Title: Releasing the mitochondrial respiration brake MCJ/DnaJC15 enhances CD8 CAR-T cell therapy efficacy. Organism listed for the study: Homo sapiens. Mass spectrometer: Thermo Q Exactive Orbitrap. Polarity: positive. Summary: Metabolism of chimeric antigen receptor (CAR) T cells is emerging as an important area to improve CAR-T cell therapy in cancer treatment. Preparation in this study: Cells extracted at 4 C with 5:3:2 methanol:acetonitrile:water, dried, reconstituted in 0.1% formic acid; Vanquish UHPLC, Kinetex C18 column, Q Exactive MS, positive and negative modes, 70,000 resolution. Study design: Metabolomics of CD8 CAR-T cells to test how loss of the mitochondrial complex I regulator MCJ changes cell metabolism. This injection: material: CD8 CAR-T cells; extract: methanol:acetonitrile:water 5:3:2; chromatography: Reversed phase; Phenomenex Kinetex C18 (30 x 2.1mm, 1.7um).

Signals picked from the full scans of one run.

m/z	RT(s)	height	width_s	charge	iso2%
254.899	8	1.6e6	2	-	-
624.847	8	1.5e6	1	-	-
422.882	8	1.4e6	2	-	-
322.887	8	1.3e6	1	-	-
692.834	8	1.2e6	1	-	-
682.806	8	9.8e5	1	-	-
760.822	8	9.8e5	1	-	-
191.077	8	9.7e5	2	-	-
185.115	8	9.0e5	3	-	-
490.869	8	8.0e5	1	-	-
558.857	8	7.2e5	1	-	-
240.967	8	6.6e5	1	-	-
390.874	8	5.9e5	1	-	-
106.950	8	5.1e5	1	-	-
147.113	8	4.8e5	3	-	-
680.966	8	4.6e5	1	-	-
310.913	8	3.6e5	1	-	-
200.041	8	3.5e5	2	-	-
436.880	8	2.9e5	1	-	-
317.115	8	2.7e5	2	-	-
261.088	9	9.3e7	3	1	4
283.070	9	6.5e7	2	1	4
216.923	9	1.6e7	2	1	31
351.057	9	8.4e6	2	1	4
301.141	9	3.9e6	2	1	-
410.856	9	2.9e6	1	-	-
232.897	9	2.8e6	1	-	-
409.016	9	2.4e6	2	-	-
412.853	9	2.1e6	1	-	-
219.083	9	1.7e6	2	-	-
478.843	9	1.6e6	1	-	-
477.003	9	1.6e6	1	-	-
342.869	9	1.4e6	1	-	-
546.831	9	1.3e6	1	-	-
611.138	9	1.2e6	1	-	-
186.912	9	1.1e6	2	-	-
354.895	9	1.1e6	1	-	-
544.991	9	1.1e6	1	-	-
312.858	9	1.1e6	2	-	-
234.894	9	1.1e6	1	-	-
480.840	9	1.0e6	1	-	-
302.115	9	1.0e6	3	-	-
614.818	9	9.4e5	1	-	-
232.917	9	9.0e5	2	-	-
411.012	9	8.7e5	2	-	-
344.866	9	8.0e5	1	-	-
612.978	9	7.9e5	1	-	-
548.828	9	7.7e5	1	-	-
538.799	9	7.3e5	1	-	-
284.910	9	7.1e5	1	-	-
96.922	9	6.9e5	2	-	-
348.079	9	6.8e5	1	-	-
436.859	9	6.6e5	1	-	-
324.096	9	5.9e5	2	-	-
368.872	9	5.9e5	1	-	-
479.000	9	5.1e5	1	-	-
426.830	9	5.0e5	2	-	-
367.031	9	5.0e5	1	-	-
300.905	9	4.9e5	2	-	-
330.065	9	4.6e5	1	-	-
327.015	9	4.6e5	1	-	-
604.946	9	4.0e5	1	-	-
398.052	9	3.9e5	1	-	-
546.987	9	3.8e5	1	-	-
435.018	9	3.6e5	1	-	-
164.029	9	3.6e5	2	-	-
448.833	9	3.4e5	1	-	-
290.876	9	3.4e5	1	-	-
413.266	9	3.2e5	2	-	-
204.923	9	2.7e5	2	-	-
104.992	9	2.4e5	2	-	-
260.027	9	1.7e5	3	-	-
366.913	9	1.3e5	3	-	-
280.092	9	1.4e7	1	1	-
104.107	9	1.0e7	2	1	-
299.044	9	1.0e7	2	1	8
191.040	9	2.9e6	3	1	-
262.078	9	2.6e6	3	-	-
206.894	9	2.4e6	2	-	-
543.150	9	2.3e6	2	1	10
219.027	9	2.3e6	2	1	9
208.891	9	1.7e6	2	-	-
296.066	9	1.7e6	1	-	-
244.871	9	1.6e6	2	-	-
400.827	9	1.5e6	1	-	-
402.824	9	1.4e6	1	-	-
140.068	9	9.4e5	1	-	-
466.974	9	9.3e5	1	-	-
197.101	9	8.9e5	2	-	-
468.815	9	8.5e5	1	-	-
221.019	9	8.1e5	1	-	-
470.812	9	7.3e5	1	-	-
274.881	9	6.9e5	1	-	-
390.798	9	6.8e5	2	-	-
460.783	9	6.3e5	1	-	-
534.962	9	6.3e5	1	-	-
468.971	9	5.8e5	1	-	-
225.034	9	5.7e5	2	-	-
246.868	9	5.4e5	2	-	-
528.770	9	4.9e5	1	-	-
332.840	9	4.8e5	1	-	-
222.868	9	4.6e5	1	-	-
536.959	9	4.5e5	1	-	-
522.156	9	4.5e5	1	-	-
334.837	9	4.4e5	2	-	-
596.758	9	4.4e5	1	-	-
524.933	9	4.3e5	1	-	-
404.821	9	4.2e5	1	-	-
594.760	9	4.0e5	1	-	-
526.930	9	3.8e5	1	-	-
458.786	9	3.8e5	1	-	-
224.865	9	3.6e5	1	-	-
594.917	9	3.6e5	1	-	-
592.920	9	3.5e5	1	-	-
357.003	9	3.2e5	2	-	-
416.822	9	3.0e5	1	-	-
418.798	9	2.9e5	1	-	-
388.023	9	2.5e5	2	-	-
654.716	9	2.5e5	1	-	-
425.011	9	2.4e5	3	-	-
451.121	9	2.4e5	2	-	-
98.919	9	2.3e5	2	-	-
316.987	9	2.2e5	1	-	-
210.888	9	2.1e5	2	-	-
150.014	9	1.7e5	2	-	-
169.986	9	1.3e5	2	-	-
112.896	9	1.3e5	2	-	-
338.050	9	1.3e5	6	-	-
203.053	9	2.3e7	2	1	1
302.829	9	9.8e5	2	-	-
392.795	9	7.5e5	2	-	-
205.068	9	7.1e5	2	-	-
266.849	9	7.0e5	2	-	-
264.852	9	6.6e5	2	-	-
244.079	9	5.7e5	2	-	-
304.826	9	5.6e5	2	-	-
214.006	9	5.4e5	2	-	-
394.793	9	2.9e5	1	-	-
160.035	9	2.7e5	1	-	-
360.788	9	2.1e5	2	-	-
603.106	9	1.8e5	2	-	-
277.062	10	1.1e7	2	1	8
175.119	10	6.0e6	3	1	-
341.029	10	4.2e6	3	1	37
398.987	10	2.5e6	2	1	68
458.942	10	1.6e6	2	-	-
169.058	10	1.5e6	2	-	-
456.945	10	1.5e6	2	-	-
383.116	10	1.2e6	2	1	-
516.901	10	1.0e6	2	-	-
180.904	10	8.8e5	3	-	-
574.860	10	7.3e5	2	-	-
514.904	10	7.2e5	2	-	-
320.036	10	5.5e5	2	-	-
460.939	10	4.9e5	2	-	-
572.862	10	4.9e5	2	-	-
576.857	10	4.5e5	2	-	-
601.109	10	4.3e5	2	-	-
271.965	10	4.3e5	2	-	-
382.767	10	4.2e5	1	-	-
140.903	10	4.1e5	2	-	-
192.024	10	3.4e5	3	-	-
658.842	10	3.2e5	2	-	-
634.816	10	3.0e5	1	-	-
151.048	10	2.8e5	3	-	-
659.068	10	2.8e5	2	-	-
414.961	10	2.4e5	2	-	-
296.821	10	2.2e5	2	-	-
416.958	10	2.1e5	1	-	-
207.972	10	2.0e5	3	-	-
636.860	10	2.0e5	2	-	-
630.821	10	2.0e5	1	-	-
120.065	10	2.0e5	2	-	-
238.863	10	1.9e5	2	-	-
472.920	10	1.9e5	2	-	-
474.917	10	1.9e5	1	-	-
578.854	10	1.8e5	1	-	-
322.033	10	1.7e5	1	-	-
273.962	10	1.5e5	2	-	-
580.116	10	1.5e5	2	-	-
138.053	10	1.5e5	2	-	-
354.780	10	1.4e5	1	-	-
157.134	10	1.1e5	2	-	-
499.186	10	7.4e6	2	1	8
240.096	10	7.2e6	2	-	-
116.071	10	3.3e6	3	1	-
256.821	10	2.5e6	2	-	-
298.154	10	2.4e6	2	-	-
222.889	10	2.1e6	2	-	-
254.824	10	1.9e6	2	-	-
198.862	10	1.4e6	2	-	-
280.847	10	1.4e6	2	-	-
196.865	10	1.3e6	2	-	-
258.818	10	1.0e6	2	-	-
282.844	10	9.7e5	2	-	-
398.761	10	9.4e5	2	-	-
340.803	10	9.2e5	2	-	-
338.806	10	8.3e5	2	-	-
372.738	10	8.2e5	1	-	-
430.696	10	7.6e5	1	-	-
